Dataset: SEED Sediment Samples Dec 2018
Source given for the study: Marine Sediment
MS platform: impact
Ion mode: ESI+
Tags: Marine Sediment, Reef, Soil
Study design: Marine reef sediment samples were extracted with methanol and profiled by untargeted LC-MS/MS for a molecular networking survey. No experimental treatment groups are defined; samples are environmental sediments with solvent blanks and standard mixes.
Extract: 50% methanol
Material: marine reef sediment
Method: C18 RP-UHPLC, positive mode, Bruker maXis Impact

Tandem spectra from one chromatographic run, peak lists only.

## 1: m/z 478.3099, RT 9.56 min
data <- data.frame(mass_to_charge = c(80.9464, 90.9755, 158.9599, 216.9206, 478.3095),
  rel_int = c(13, 16, 27, 13, 100))

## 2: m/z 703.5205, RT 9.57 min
data <- data.frame(mass_to_charge = c(90.9751, 158.9606, 200.9475, 226.9462, 294.9290, 362.8446, 362.9200, 700.4894, 701.4892, 703.5201),
  rel_int = c(5, 29, 10, 75, 7, 6, 12, 9, 6, 100))

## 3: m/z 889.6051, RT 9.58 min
data <- data.frame(mass_to_charge = c(889.6056),
  rel_int = c(100))

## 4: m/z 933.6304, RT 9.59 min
data <- data.frame(mass_to_charge = c(158.9610, 226.9470, 933.6306),
  rel_int = c(1, 1, 100))

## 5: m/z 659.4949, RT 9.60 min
data <- data.frame(mass_to_charge = c(90.9737, 184.8878, 200.9492, 216.9197, 226.9458, 252.8707, 320.8577, 388.8395, 656.4700, 659.4941),
  rel_int = c(4, 2, 3, 3, 5, 4, 4, 4, 3, 100))

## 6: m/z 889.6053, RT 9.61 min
data <- data.frame(mass_to_charge = c(889.6057),
  rel_int = c(100))

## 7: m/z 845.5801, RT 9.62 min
data <- data.frame(mass_to_charge = c(845.5801),
  rel_int = c(100))

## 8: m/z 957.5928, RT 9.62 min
data <- data.frame(mass_to_charge = c(158.9613, 200.9478, 226.9472, 889.6027, 890.6151, 891.6178, 892.6185, 953.6713, 954.6760, 955.6766),
  rel_int = c(9, 10, 22, 100, 45, 11, 7, 34, 37, 13))

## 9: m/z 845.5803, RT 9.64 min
data <- data.frame(mass_to_charge = c(845.5804, 845.9706),
  rel_int = c(100, 1))

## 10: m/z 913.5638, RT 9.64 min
data <- data.frame(mass_to_charge = c(226.9476, 845.5801, 846.5831, 847.5873, 848.5889, 909.6469, 910.6490),
  rel_int = c(2, 100, 48, 15, 3, 4, 5))

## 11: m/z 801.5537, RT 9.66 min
data <- data.frame(mass_to_charge = c(801.5536),
  rel_int = c(100))

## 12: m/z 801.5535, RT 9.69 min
data <- data.frame(mass_to_charge = c(801.5540),
  rel_int = c(100))

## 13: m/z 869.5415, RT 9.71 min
data <- data.frame(mass_to_charge = c(158.9613, 200.9488, 226.9460, 336.9220, 462.8647, 801.5524, 802.5605, 865.6093, 866.6174, 869.5516),
  rel_int = c(12, 37, 53, 20, 12, 100, 40, 11, 16, 19))

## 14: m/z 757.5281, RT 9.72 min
data <- data.frame(mass_to_charge = c(757.5289, 757.8969),
  rel_int = c(100, 1))

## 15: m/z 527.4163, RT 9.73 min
data <- data.frame(mass_to_charge = c(90.9747, 158.9604, 184.8851, 200.9501, 226.9489, 252.8697, 524.3462, 525.2783, 525.3446, 527.4189),
  rel_int = c(7, 11, 20, 11, 9, 20, 6, 13, 5, 100))

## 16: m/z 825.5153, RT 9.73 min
data <- data.frame(mass_to_charge = c(158.9611, 200.9479, 216.9156, 226.9457, 352.8929, 757.5286, 758.5325, 759.5344, 822.5923, 825.5208),
  rel_int = c(3, 3, 4, 11, 3, 100, 51, 11, 3, 4))

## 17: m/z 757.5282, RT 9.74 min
data <- data.frame(mass_to_charge = c(757.5283),
  rel_int = c(100))

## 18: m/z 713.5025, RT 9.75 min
data <- data.frame(mass_to_charge = c(713.5027),
  rel_int = c(100))

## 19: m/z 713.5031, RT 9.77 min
data <- data.frame(mass_to_charge = c(713.5034),
  rel_int = c(100))

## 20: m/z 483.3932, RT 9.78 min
data <- data.frame(mass_to_charge = c(80.9476, 90.9744, 158.9596, 184.8865, 228.2259, 481.2484, 483.3932),
  rel_int = c(7, 5, 5, 7, 4, 30, 100))

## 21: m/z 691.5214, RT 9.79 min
data <- data.frame(mass_to_charge = c(90.9745, 158.9606, 200.9470, 216.9175, 218.9145, 226.9457, 227.1952, 228.1976, 280.8891, 352.8900),
  rel_int = c(9, 27, 7, 47, 8, 81, 100, 17, 7, 16))

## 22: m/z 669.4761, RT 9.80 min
data <- data.frame(mass_to_charge = c(158.9597, 200.9475, 226.9454, 669.4777),
  rel_int = c(1, 1, 1, 100))

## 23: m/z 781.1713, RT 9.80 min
data <- data.frame(mass_to_charge = c(158.9604, 174.9504, 200.9482, 216.9193, 218.9164, 226.9457, 310.9140, 378.9025, 713.5129, 781.1697),
  rel_int = c(4, 2, 6, 2, 2, 8, 2, 3, 2, 100))

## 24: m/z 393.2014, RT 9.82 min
data <- data.frame(mass_to_charge = c(90.9748, 158.9602, 393.2020),
  rel_int = c(13, 4, 100))

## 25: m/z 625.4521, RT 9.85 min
data <- data.frame(mass_to_charge = c(158.9605, 216.9180, 226.9453, 475.9799, 477.9804, 539.9958, 558.0057, 622.0164, 623.0198, 625.4518),
  rel_int = c(2, 2, 2, 2, 2, 5, 2, 40, 9, 100))

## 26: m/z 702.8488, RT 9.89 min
data <- data.frame(mass_to_charge = c(90.9750, 158.9607, 200.9488, 226.9465, 294.9304, 362.9207, 699.4706, 699.9752, 700.4675, 700.9611),
  rel_int = c(4, 25, 11, 100, 5, 13, 11, 13, 6, 4))

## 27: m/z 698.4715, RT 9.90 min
data <- data.frame(mass_to_charge = c(90.9759, 158.9601, 200.9453, 218.9174, 226.9464, 294.9359, 362.8441, 362.9196, 430.9039, 698.4710),
  rel_int = c(6, 33, 10, 10, 100, 5, 5, 15, 5, 75))

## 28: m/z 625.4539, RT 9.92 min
data <- data.frame(mass_to_charge = c(158.9592, 216.9187, 226.9467, 475.9815, 477.9832, 539.9940, 558.0065, 622.0162, 623.0197, 625.4530),
  rel_int = c(4, 5, 7, 3, 4, 14, 3, 100, 27, 13))

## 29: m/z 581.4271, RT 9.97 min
data <- data.frame(mass_to_charge = c(158.9602, 174.9494, 184.8870, 200.9515, 206.8875, 226.9449, 242.8412, 252.8722, 578.6460, 581.4287),
  rel_int = c(10, 9, 12, 6, 8, 5, 8, 9, 6, 100))

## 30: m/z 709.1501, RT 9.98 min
data <- data.frame(mass_to_charge = c(158.9595, 200.9478, 216.9138, 226.9452, 310.9153, 336.9188, 368.8808, 707.1584, 707.4384, 709.1528),
  rel_int = c(19, 100, 7, 62, 8, 21, 10, 24, 26, 55))

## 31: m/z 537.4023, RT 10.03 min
data <- data.frame(mass_to_charge = c(158.9610, 200.9473, 226.8760, 256.2604, 283.2555, 284.2896, 311.2892, 312.2916, 336.9222, 537.3970),
  rel_int = c(8, 100, 6, 29, 15, 9, 26, 6, 7, 9))

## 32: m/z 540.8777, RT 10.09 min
data <- data.frame(mass_to_charge = c(64.9768, 158.9600, 200.9477, 216.9167, 256.2572, 257.2611, 283.2571, 284.2874, 311.2880, 336.9227),
  rel_int = c(8, 9, 100, 6, 16, 5, 9, 7, 20, 8))

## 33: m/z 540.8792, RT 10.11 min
data <- data.frame(mass_to_charge = c(64.9778, 200.9481, 226.9474, 256.2589, 257.2628, 283.2593, 284.2859, 311.2880, 312.2904, 336.9180),
  rel_int = c(9, 100, 4, 23, 7, 12, 5, 18, 5, 7))

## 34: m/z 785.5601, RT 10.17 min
data <- data.frame(mass_to_charge = c(90.9750, 158.9605, 174.9497, 200.9481, 226.9468, 242.9351, 310.9226, 378.9066, 446.8989, 785.5593),
  rel_int = c(17, 23, 12, 23, 32, 15, 31, 27, 14, 100))

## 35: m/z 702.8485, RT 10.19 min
data <- data.frame(mass_to_charge = c(90.9740, 158.9616, 200.9495, 216.9198, 226.9472, 227.9494, 294.9316, 362.9201, 430.9094, 699.4614),
  rel_int = c(8, 23, 8, 4, 100, 4, 8, 13, 6, 4))

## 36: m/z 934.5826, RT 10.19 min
data <- data.frame(mass_to_charge = c(158.9601, 200.9475, 216.9173, 226.9472, 336.9188, 362.9181, 430.9019, 456.8278, 530.8448, 934.5823),
  rel_int = c(26, 26, 21, 100, 19, 28, 16, 15, 14, 87))

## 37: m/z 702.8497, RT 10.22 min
data <- data.frame(mass_to_charge = c(90.9756, 158.9613, 200.9459, 226.9463, 227.9482, 362.9164, 430.9005, 699.4503, 699.9543, 700.4603),
  rel_int = c(6, 27, 8, 100, 7, 14, 5, 5, 10, 4))

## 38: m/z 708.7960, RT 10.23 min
data <- data.frame(mass_to_charge = c(158.9623, 200.9483, 216.9182, 218.9147, 226.9484, 232.9068, 300.8976, 310.9249, 336.9207, 707.1501),
  rel_int = c(14, 100, 20, 10, 39, 11, 9, 13, 15, 11))

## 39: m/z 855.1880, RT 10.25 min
data <- data.frame(mass_to_charge = c(158.9600, 200.9476, 216.9189, 226.9472, 310.9220, 336.9180, 378.9064, 420.8781, 446.8928, 855.1863),
  rel_int = c(33, 45, 30, 70, 39, 15, 43, 15, 18, 100))

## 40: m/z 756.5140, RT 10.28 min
data <- data.frame(mass_to_charge = c(158.9604, 200.9487, 216.9188, 218.9131, 226.9465, 294.9325, 352.8911, 420.8764, 753.4783, 756.5114),
  rel_int = c(24, 13, 41, 14, 100, 7, 23, 15, 10, 66))

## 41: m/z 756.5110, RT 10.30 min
data <- data.frame(mass_to_charge = c(90.9752, 158.9610, 200.9475, 216.9185, 218.9139, 226.9463, 352.8897, 362.9178, 420.8763, 756.5162),
  rel_int = c(10, 20, 8, 38, 15, 100, 14, 10, 19, 47))

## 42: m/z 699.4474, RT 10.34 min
data <- data.frame(mass_to_charge = c(90.9758, 158.9604, 174.9503, 200.9473, 216.9176, 226.9465, 227.9504, 232.9048, 362.9192, 699.4512),
  rel_int = c(5, 39, 3, 14, 6, 100, 6, 3, 18, 15))

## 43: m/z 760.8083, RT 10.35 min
data <- data.frame(mass_to_charge = c(158.9592, 200.9489, 216.9184, 218.9155, 226.9462, 227.9506, 352.8897, 354.8874, 362.9189, 420.8791),
  rel_int = c(14, 9, 42, 16, 100, 8, 27, 10, 11, 12))

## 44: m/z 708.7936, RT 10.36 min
data <- data.frame(mass_to_charge = c(90.9736, 158.9611, 174.9495, 200.9484, 216.9182, 226.9472, 310.9258, 336.9232, 378.9018, 707.1585),
  rel_int = c(9, 18, 9, 100, 13, 36, 8, 12, 10, 10))

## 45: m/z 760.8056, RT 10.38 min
data <- data.frame(mass_to_charge = c(158.9609, 200.9482, 216.9184, 218.9149, 226.9467, 352.8896, 354.8875, 362.9209, 420.8756, 757.5026),
  rel_int = c(32, 11, 58, 20, 100, 30, 11, 12, 18, 9))

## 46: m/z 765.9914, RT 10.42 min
data <- data.frame(mass_to_charge = c(90.9745, 158.9607, 216.9183, 218.9156, 226.9465, 294.9312, 362.9182, 430.9057, 625.8708, 765.9915),
  rel_int = c(11, 32, 15, 14, 100, 11, 20, 12, 11, 37))

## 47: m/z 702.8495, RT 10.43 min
data <- data.frame(mass_to_charge = c(90.9741, 158.9600, 226.9467, 362.9191, 559.3325, 559.8367, 699.4517, 699.9548, 700.4575, 700.9612),
  rel_int = c(9, 23, 100, 13, 13, 15, 48, 66, 28, 12))

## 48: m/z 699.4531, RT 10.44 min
data <- data.frame(mass_to_charge = c(90.9753, 158.9596, 200.9483, 216.9181, 226.9462, 362.9172, 559.3357, 559.8382, 560.3380, 699.4527),
  rel_int = c(10, 31, 10, 4, 98, 11, 20, 17, 6, 100))

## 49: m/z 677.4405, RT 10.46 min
data <- data.frame(mass_to_charge = c(90.9753, 158.9603, 200.9482, 216.9203, 226.9456, 336.9205, 404.9144, 537.3201, 537.8210, 677.4398),
  rel_int = c(5, 10, 100, 9, 20, 26, 4, 10, 9, 85))

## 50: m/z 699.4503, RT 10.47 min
data <- data.frame(mass_to_charge = c(90.9758, 158.9604, 200.9479, 216.9157, 226.9467, 294.9316, 362.9200, 430.9007, 559.8348, 699.4559),
  rel_int = c(10, 27, 9, 7, 100, 9, 17, 5, 5, 29))

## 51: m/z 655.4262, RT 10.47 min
data <- data.frame(mass_to_charge = c(90.9744, 158.9599, 200.9484, 216.9183, 226.9455, 336.9221, 515.3098, 515.8091, 516.3148, 655.4262),
  rel_int = c(11, 14, 12, 20, 23, 4, 26, 12, 4, 100))

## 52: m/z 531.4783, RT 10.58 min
data <- data.frame(mass_to_charge = c(64.9768, 80.9490, 90.9746, 158.9603, 190.9231, 200.9490, 226.9467, 326.8946, 531.4766),
  rel_int = c(3, 2, 14, 23, 5, 35, 11, 4, 100))

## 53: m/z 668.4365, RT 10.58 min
data <- data.frame(mass_to_charge = c(90.9756, 158.9605, 192.9199, 200.9481, 216.9195, 226.9472, 311.2849, 326.8903, 336.9214, 668.4361),
  rel_int = c(34, 54, 7, 87, 20, 100, 12, 8, 10, 90))

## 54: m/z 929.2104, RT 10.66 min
data <- data.frame(mass_to_charge = c(90.9747, 158.9613, 200.9458, 216.9189, 226.9472, 352.8920, 362.9201, 420.8765, 430.9065, 929.2072),
  rel_int = c(8, 11, 10, 8, 42, 16, 9, 10, 5, 100))

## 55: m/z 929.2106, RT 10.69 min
data <- data.frame(mass_to_charge = c(158.9607, 200.9482, 216.9184, 218.9157, 226.9477, 352.8905, 362.9192, 420.8777, 430.9067, 929.2019),
  rel_int = c(36, 16, 28, 18, 100, 19, 24, 27, 12, 30))

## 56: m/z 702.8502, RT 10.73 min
data <- data.frame(mass_to_charge = c(90.9754, 158.9613, 200.9485, 226.9469, 227.9538, 294.9334, 362.9209, 430.9073, 700.4579, 700.9609),
  rel_int = c(5, 27, 7, 100, 4, 8, 12, 6, 7, 5))

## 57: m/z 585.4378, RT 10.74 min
data <- data.frame(mass_to_charge = c(158.9608, 190.9227, 200.9479, 216.9185, 226.9465, 252.8699, 582.3894, 582.8854, 583.3845, 585.4412),
  rel_int = c(31, 18, 32, 26, 53, 13, 13, 15, 19, 100))

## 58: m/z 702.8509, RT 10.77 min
data <- data.frame(mass_to_charge = c(90.9747, 158.9604, 200.9477, 226.9469, 227.9531, 294.9342, 362.9178, 430.9063, 700.4603, 700.9628),
  rel_int = c(6, 27, 6, 100, 3, 3, 15, 7, 15, 9))

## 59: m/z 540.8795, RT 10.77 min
data <- data.frame(mass_to_charge = c(64.9782, 90.9753, 158.9591, 200.9485, 216.9193, 256.2578, 283.2596, 284.2908, 311.2876, 336.9237),
  rel_int = c(6, 6, 7, 100, 8, 17, 8, 9, 13, 6))

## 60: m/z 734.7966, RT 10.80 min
data <- data.frame(mass_to_charge = c(90.9762, 158.9604, 200.9493, 216.9186, 226.9473, 228.9507, 294.9295, 336.9268, 362.9214, 430.9049),
  rel_int = c(10, 43, 20, 19, 100, 7, 5, 15, 8, 8))

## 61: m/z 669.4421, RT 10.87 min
data <- data.frame(mass_to_charge = c(90.9748, 158.9606, 200.9489, 216.9197, 226.9472, 311.2899, 394.8734, 666.4379, 666.6248, 669.4426),
  rel_int = c(17, 29, 57, 17, 67, 28, 8, 10, 9, 100))

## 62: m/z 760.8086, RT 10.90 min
data <- data.frame(mass_to_charge = c(90.9750, 158.9607, 200.9487, 216.9188, 218.9169, 226.9474, 352.8924, 420.8779, 422.8742, 430.9054),
  rel_int = c(10, 22, 11, 43, 11, 100, 21, 12, 8, 8))

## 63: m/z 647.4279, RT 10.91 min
data <- data.frame(mass_to_charge = c(90.9757, 158.9609, 174.9490, 200.9493, 216.9188, 218.9152, 226.9478, 310.9245, 644.4283, 647.4299),
  rel_int = c(11, 15, 5, 20, 30, 14, 37, 5, 5, 100))

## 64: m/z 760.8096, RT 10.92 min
data <- data.frame(mass_to_charge = c(90.9747, 158.9608, 200.9497, 216.9180, 218.9160, 226.9471, 294.9337, 352.8939, 362.9189, 420.8754),
  rel_int = c(7, 22, 7, 50, 17, 100, 7, 21, 11, 12))

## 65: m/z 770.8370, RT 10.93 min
data <- data.frame(mass_to_charge = c(90.9743, 158.9617, 200.9478, 216.9184, 226.9472, 227.9509, 294.9331, 362.9216, 363.9226, 430.9057),
  rel_int = c(5, 18, 5, 4, 100, 2, 6, 21, 2, 12))

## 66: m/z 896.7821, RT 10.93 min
data <- data.frame(mass_to_charge = c(158.9622, 216.9196, 226.9473, 352.8919, 354.8876, 362.9184, 420.8789, 430.9096, 488.8639, 893.1014),
  rel_int = c(21, 46, 100, 39, 15, 23, 32, 24, 15, 16))

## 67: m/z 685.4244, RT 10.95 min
data <- data.frame(mass_to_charge = c(90.9763, 158.9605, 200.9488, 216.9187, 218.9146, 226.9472, 685.4248),
  rel_int = c(1, 3, 1, 5, 1, 4, 100))

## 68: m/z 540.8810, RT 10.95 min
data <- data.frame(mass_to_charge = c(64.9789, 90.9754, 200.9486, 216.9199, 218.9180, 226.9487, 256.2584, 283.2635, 311.2904, 336.9251),
  rel_int = c(5, 7, 100, 8, 6, 6, 12, 6, 12, 5))

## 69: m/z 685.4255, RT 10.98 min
data <- data.frame(mass_to_charge = c(216.9190, 226.9479, 685.4257),
  rel_int = c(1, 1, 100))

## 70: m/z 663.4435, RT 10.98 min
data <- data.frame(mass_to_charge = c(158.9609, 226.9477, 439.1985, 495.2588, 496.2620, 551.3196, 552.3251, 607.3818, 608.3828, 663.4388),
  rel_int = c(14, 25, 33, 100, 35, 60, 29, 39, 18, 15))

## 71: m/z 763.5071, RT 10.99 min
data <- data.frame(mass_to_charge = c(101.0690, 158.9613, 200.9487, 216.9191, 218.9154, 226.9476, 352.8909, 354.8881, 362.9203, 420.8791),
  rel_int = c(44, 25, 10, 53, 17, 100, 18, 9, 12, 15))

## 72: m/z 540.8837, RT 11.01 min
data <- data.frame(mass_to_charge = c(64.9783, 158.9628, 200.9483, 208.8883, 216.9168, 226.9462, 256.2608, 281.2870, 311.2888, 336.9171),
  rel_int = c(10, 11, 100, 4, 5, 8, 21, 4, 12, 8))

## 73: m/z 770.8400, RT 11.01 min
data <- data.frame(mass_to_charge = c(90.9755, 158.9610, 200.9492, 216.9190, 226.9479, 294.9339, 362.9212, 430.9073, 431.9051),
  rel_int = c(4, 21, 3, 4, 100, 9, 21, 14, 3))

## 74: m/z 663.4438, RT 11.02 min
data <- data.frame(mass_to_charge = c(158.9611, 190.9196, 200.9482, 226.9484, 311.2892, 495.2581, 496.2656, 551.3231, 552.3246, 607.3806),
  rel_int = c(43, 15, 38, 100, 42, 53, 21, 28, 12, 15))

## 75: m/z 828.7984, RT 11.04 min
data <- data.frame(mass_to_charge = c(158.9631, 216.9200, 218.9156, 226.9480, 352.8923, 354.8857, 362.9212, 420.8789, 430.9087, 488.8597),
  rel_int = c(15, 34, 15, 100, 28, 10, 21, 31, 13, 8))

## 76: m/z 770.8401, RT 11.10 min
data <- data.frame(mass_to_charge = c(90.9749, 158.9614, 200.9471, 216.9194, 226.9481, 227.9489, 294.9356, 362.9206, 363.9247, 430.9068),
  rel_int = c(5, 20, 5, 4, 100, 4, 5, 24, 2, 18))

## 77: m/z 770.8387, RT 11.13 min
data <- data.frame(mass_to_charge = c(90.9756, 158.9615, 200.9490, 226.9479, 227.9528, 228.9513, 294.9331, 336.9219, 362.9209, 430.9068),
  rel_int = c(6, 23, 4, 100, 5, 3, 8, 3, 25, 14))

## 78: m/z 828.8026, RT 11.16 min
data <- data.frame(mass_to_charge = c(158.9621, 216.9197, 218.9159, 226.9482, 294.9360, 352.8938, 362.9190, 420.8788, 422.8752, 430.9076),
  rel_int = c(18, 31, 12, 100, 9, 28, 19, 22, 9, 11))

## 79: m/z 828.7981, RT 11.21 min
data <- data.frame(mass_to_charge = c(90.9753, 158.9619, 216.9187, 218.9167, 226.9478, 352.8923, 354.8898, 362.9221, 420.8811, 430.9100),
  rel_int = c(9, 14, 29, 10, 100, 29, 8, 19, 26, 12))

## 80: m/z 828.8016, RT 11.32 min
data <- data.frame(mass_to_charge = c(158.9619, 216.9204, 218.9167, 226.9485, 352.8926, 362.9211, 420.8796, 422.8781, 430.9079, 488.8633),
  rel_int = c(14, 36, 10, 100, 28, 16, 25, 11, 13, 8))

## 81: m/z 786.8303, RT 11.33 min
data <- data.frame(mass_to_charge = c(90.9759, 158.9628, 200.9491, 216.9202, 218.9175, 226.9486, 243.9412, 310.9266, 336.9189, 362.9200),
  rel_int = c(16, 42, 18, 28, 13, 100, 13, 16, 11, 20))

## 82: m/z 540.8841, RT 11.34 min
data <- data.frame(mass_to_charge = c(64.9773, 90.9770, 158.9630, 200.9500, 218.9182, 226.9455, 256.2597, 283.2659, 311.2887, 336.9207),
  rel_int = c(6, 7, 5, 100, 5, 6, 14, 7, 13, 6))

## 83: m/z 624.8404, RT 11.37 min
data <- data.frame(mass_to_charge = c(90.9763, 158.9622, 216.9207, 218.9166, 226.9494, 477.9870, 540.0015, 558.0104, 622.0222, 623.0246),
  rel_int = c(5, 11, 19, 5, 24, 4, 10, 4, 100, 16))

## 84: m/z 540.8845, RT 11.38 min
data <- data.frame(mass_to_charge = c(64.9785, 158.9621, 200.9500, 226.9530, 256.2590, 282.2762, 283.2577, 284.2927, 311.2940, 336.9207),
  rel_int = c(9, 8, 100, 10, 12, 11, 9, 7, 16, 9))

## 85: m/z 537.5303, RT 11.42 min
data <- data.frame(mass_to_charge = c(200.9497, 256.2573, 281.2920, 282.2763, 283.2796, 284.2862, 299.3034, 300.3070, 537.5298),
  rel_int = c(12, 2, 22, 100, 24, 2, 21, 4, 4))

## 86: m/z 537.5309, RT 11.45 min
data <- data.frame(mass_to_charge = c(200.9498, 256.2601, 281.2935, 282.2762, 283.2809, 284.2866, 299.3026, 300.3068, 537.5288),
  rel_int = c(9, 2, 16, 100, 17, 2, 20, 4, 3))

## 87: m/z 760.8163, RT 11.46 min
data <- data.frame(mass_to_charge = c(90.9764, 158.9624, 200.9500, 216.9206, 218.9186, 226.9485, 352.8947, 362.9204, 420.8825, 559.5163),
  rel_int = c(8, 22, 10, 42, 12, 100, 18, 11, 14, 12))

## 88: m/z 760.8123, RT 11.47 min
data <- data.frame(mass_to_charge = c(90.9760, 158.9624, 216.9193, 218.9174, 226.9494, 352.8937, 354.8927, 362.9222, 420.8816, 422.8787),
  rel_int = c(7, 21, 35, 9, 100, 18, 7, 13, 10, 6))

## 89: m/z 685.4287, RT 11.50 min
data <- data.frame(mass_to_charge = c(90.9770, 158.9644, 200.9486, 216.9208, 218.9203, 226.9486, 336.9172, 342.8639, 683.4418, 685.4298),
  rel_int = c(5, 12, 6, 21, 12, 27, 3, 4, 4, 100))

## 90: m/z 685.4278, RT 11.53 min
data <- data.frame(mass_to_charge = c(90.9764, 158.9631, 200.9522, 216.9201, 218.9176, 226.9493, 336.9290, 661.7637, 683.4495, 685.4304),
  rel_int = c(4, 14, 7, 25, 11, 26, 2, 2, 3, 100))

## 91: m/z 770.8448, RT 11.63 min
data <- data.frame(mass_to_charge = c(90.9759, 158.9624, 200.9507, 226.9492, 227.9528, 294.9361, 362.9236, 430.9106),
  rel_int = c(3, 21, 3, 100, 3, 7, 19, 10))

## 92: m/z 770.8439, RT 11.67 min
data <- data.frame(mass_to_charge = c(90.9764, 158.9628, 200.9495, 226.9497, 227.9523, 294.9366, 362.9232, 430.9099, 498.8993),
  rel_int = c(5, 16, 2, 100, 5, 8, 24, 17, 3))

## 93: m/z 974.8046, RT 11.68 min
data <- data.frame(mass_to_charge = c(90.9761, 158.9626, 226.9494, 294.9360, 362.9242, 430.9114, 498.9008, 566.8848, 634.8751, 702.8555),
  rel_int = c(6, 14, 100, 14, 69, 76, 25, 17, 8, 8))

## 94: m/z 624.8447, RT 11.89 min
data <- data.frame(mass_to_charge = c(90.9761, 158.9627, 200.9505, 216.9210, 218.9185, 226.9498, 477.9904, 540.0076, 622.0258, 623.0287),
  rel_int = c(5, 12, 4, 18, 5, 27, 5, 9, 100, 14))

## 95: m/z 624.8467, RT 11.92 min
data <- data.frame(mass_to_charge = c(90.9769, 158.9628, 216.9216, 218.9182, 226.9498, 475.9942, 477.9846, 540.0026, 622.0273, 623.0278),
  rel_int = c(6, 12, 15, 4, 33, 3, 6, 10, 100, 17))

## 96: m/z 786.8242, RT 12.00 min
data <- data.frame(mass_to_charge = c(158.9634, 200.9515, 216.9232, 218.9184, 226.9502, 243.9420, 294.9364, 310.9279, 336.9249, 362.9216),
  rel_int = c(29, 23, 18, 12, 100, 24, 12, 18, 12, 16))

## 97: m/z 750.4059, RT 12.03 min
data <- data.frame(mass_to_charge = c(158.9636, 200.9512, 216.9218, 226.9512, 709.3792, 710.3826, 711.3787, 712.3810, 713.3834),
  rel_int = c(5, 2, 6, 11, 100, 50, 57, 18, 4))

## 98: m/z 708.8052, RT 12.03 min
data <- data.frame(mass_to_charge = c(90.9748, 158.9648, 200.9513, 216.9211, 226.9494, 243.9386, 298.9702, 336.9272, 345.1573, 707.1718),
  rel_int = c(10, 26, 100, 22, 77, 13, 7, 26, 8, 10))

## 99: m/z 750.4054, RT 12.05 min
data <- data.frame(mass_to_charge = c(216.9217, 226.9512, 693.3463, 709.3799, 710.3833, 711.3787, 712.3826, 713.3819),
  rel_int = c(4, 7, 2, 100, 46, 50, 21, 2))
